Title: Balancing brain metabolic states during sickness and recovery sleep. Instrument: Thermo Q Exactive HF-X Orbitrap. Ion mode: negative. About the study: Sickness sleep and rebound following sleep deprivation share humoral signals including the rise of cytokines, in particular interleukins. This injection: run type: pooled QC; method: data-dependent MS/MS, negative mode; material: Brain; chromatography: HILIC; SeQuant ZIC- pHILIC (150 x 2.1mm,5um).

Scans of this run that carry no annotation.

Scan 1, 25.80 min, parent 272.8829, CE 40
{"ms2": [[116.9285,1000],[61.9882,249],[272.8832,248],[254.8727,35],[99.9259,27],[230.9480,24]]}

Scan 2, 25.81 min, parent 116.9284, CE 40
{"ms2": [[100.9258,1000]]}

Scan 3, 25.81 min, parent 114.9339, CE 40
{"ms2": [[114.9340,1000],[97.9311,255],[71.0501,104],[83.0135,20]]}

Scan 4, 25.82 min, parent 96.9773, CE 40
{"ms2": [[78.9590,1000],[78.9669,132],[96.9772,59]]}

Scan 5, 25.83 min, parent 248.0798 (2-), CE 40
{"ms2": [[248.0800,1000],[184.0017,764],[184.5040,128],[176.9950,67],[79.9574,62],[90.5566,39],[120.6650,29],[77.1481,29],[77.4890,29]]}

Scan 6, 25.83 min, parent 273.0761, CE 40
{"ms2": [[116.9284,1000],[61.9882,380],[254.8721,33],[99.9255,29],[236.8636,29]]}

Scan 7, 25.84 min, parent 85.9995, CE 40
{"ms2": [[85.9995,1000],[58.0299,32]]}

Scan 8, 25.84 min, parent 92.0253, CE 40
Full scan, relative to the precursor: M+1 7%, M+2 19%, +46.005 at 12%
{"ms2": [[75.9901,1000],[74.9907,236],[75.9942,129],[60.9666,61],[59.9670,47],[92.0268,38],[84.8802,21]]}

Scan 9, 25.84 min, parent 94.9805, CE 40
{"ms2": [[77.9695,1000],[78.9590,175]]}

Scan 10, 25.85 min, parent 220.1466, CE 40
{"ms2": [[220.1472,1000],[205.1232,287],[148.0527,62],[55.0440,21],[116.9289,21],[55.0468,18],[55.0363,12],[118.9267,10],[126.9364,9]]}

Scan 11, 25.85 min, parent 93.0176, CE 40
{"ms2": [[74.9907,1000],[76.9875,610],[73.0114,447],[65.0394,222]]}

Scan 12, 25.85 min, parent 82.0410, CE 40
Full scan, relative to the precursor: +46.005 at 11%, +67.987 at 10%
{"ms2": [[82.0409,1000],[60.2046,281],[66.5288,226]]}

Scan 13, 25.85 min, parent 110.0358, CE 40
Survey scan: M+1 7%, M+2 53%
{"ms2": [[110.0360,1000],[55.0298,745],[97.8739,211]]}

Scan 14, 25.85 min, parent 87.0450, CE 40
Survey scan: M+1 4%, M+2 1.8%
{"ms2": [[87.0450,1000],[78.9589,23]]}

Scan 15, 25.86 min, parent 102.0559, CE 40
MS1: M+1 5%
{"ms2": [[102.0559,1000],[73.0294,563],[61.9881,155]]}

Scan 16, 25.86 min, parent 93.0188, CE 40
{"ms2": [[74.9906,1000],[76.9876,662],[73.0115,505],[65.0396,291]]}

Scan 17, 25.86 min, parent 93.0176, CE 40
{"ms2": [[74.9907,1000],[76.9876,675],[73.0114,507],[65.0396,297]]}

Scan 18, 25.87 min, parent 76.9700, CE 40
{"ms2": [[76.9700,1000],[59.9851,46],[59.9671,17],[61.9638,6]]}

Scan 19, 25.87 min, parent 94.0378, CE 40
{"ms2": [[94.0379,1000],[76.9699,684],[66.0348,93],[75.9903,27],[75.9948,14]]}

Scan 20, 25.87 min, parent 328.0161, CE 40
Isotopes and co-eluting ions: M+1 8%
{"ms2": [[116.9284,1000],[99.9255,36],[288.9812,33],[166.0535,33],[260.0496,28],[195.9448,28],[184.0818,25]]}

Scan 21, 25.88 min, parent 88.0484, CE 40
{"ms2": [[88.0483,1000],[66.9310,106],[67.4557,96],[50.2367,89]]}

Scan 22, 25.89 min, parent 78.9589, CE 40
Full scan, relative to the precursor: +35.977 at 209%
{"ms2": [[78.9589,1000],[50.9846,6]]}

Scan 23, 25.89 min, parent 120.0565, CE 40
{"ms2": [[93.0345,1000],[120.0566,771],[64.0971,80]]}

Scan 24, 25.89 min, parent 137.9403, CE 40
{"ms2": [[108.0216,1000],[111.9374,218],[137.9404,116],[91.0186,34],[92.0263,29],[80.0264,22],[115.9203,21]]}

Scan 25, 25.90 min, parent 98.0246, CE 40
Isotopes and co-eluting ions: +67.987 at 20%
{"ms2": [[98.0247,1000],[70.0298,28]]}

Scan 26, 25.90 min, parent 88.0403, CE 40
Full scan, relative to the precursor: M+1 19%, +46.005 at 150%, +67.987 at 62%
{"ms2": [[88.0404,1000],[58.2053,145]]}

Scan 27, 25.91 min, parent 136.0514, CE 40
{"ms2": [[109.9419,1000],[136.0504,23]]}

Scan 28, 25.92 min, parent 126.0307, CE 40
{"ms2": [[126.0305,1000],[126.0555,427],[125.9285,289],[126.0920,175],[125.9001,137]]}

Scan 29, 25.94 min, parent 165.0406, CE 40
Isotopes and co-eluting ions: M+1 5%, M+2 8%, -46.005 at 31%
{"ms2": [[149.0093,1000],[79.9573,433],[121.0293,213],[165.0410,200],[74.9907,67],[91.0220,49],[80.9652,34],[93.0013,31],[150.0320,21]]}

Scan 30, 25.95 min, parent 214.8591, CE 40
{"ms2": [[197.8565,1000],[214.8590,762],[114.9341,419],[116.9285,349]]}

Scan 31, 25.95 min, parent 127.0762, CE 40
{"ms2": [[127.0762,1000],[83.0500,135]]}

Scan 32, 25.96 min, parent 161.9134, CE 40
{"ms2": [[115.9205,1000],[161.9135,151],[61.9881,21]]}

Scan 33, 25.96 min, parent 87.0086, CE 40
{"ms2": [[78.9591,1000],[87.0087,620]]}

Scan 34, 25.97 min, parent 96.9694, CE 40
{"ms2": [[78.9590,1000],[96.9696,178],[78.9669,137]]}

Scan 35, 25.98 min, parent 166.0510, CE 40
{"ms2": [[166.0541,1000],[79.9572,539],[80.9650,36],[68.9956,35],[150.0098,13]]}

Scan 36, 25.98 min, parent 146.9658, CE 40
{"ms2": [[61.9881,1000]]}

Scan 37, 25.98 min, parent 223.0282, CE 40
{"ms2": [[223.0280,1000],[74.9908,115],[149.0092,84],[116.9278,70],[206.9964,48],[93.0010,41],[78.9588,33],[204.0573,26],[180.9005,25],[195.1386,24]]}

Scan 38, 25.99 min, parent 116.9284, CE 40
{"ms2": [[100.9258,1000],[62.2838,20]]}

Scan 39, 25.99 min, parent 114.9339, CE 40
{"ms2": [[114.9340,1000],[97.9312,224],[71.0502,109],[98.9378,17],[56.9668,17],[65.0440,16],[85.0432,14]]}

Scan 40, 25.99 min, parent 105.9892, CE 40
{"ms2": [[59.9963,1000],[78.9590,858],[65.0143,167],[64.0190,142],[105.9894,95]]}

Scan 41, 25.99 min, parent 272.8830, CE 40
{"ms2": [[116.9284,1000],[61.9882,269],[272.8831,217],[99.9258,26]]}
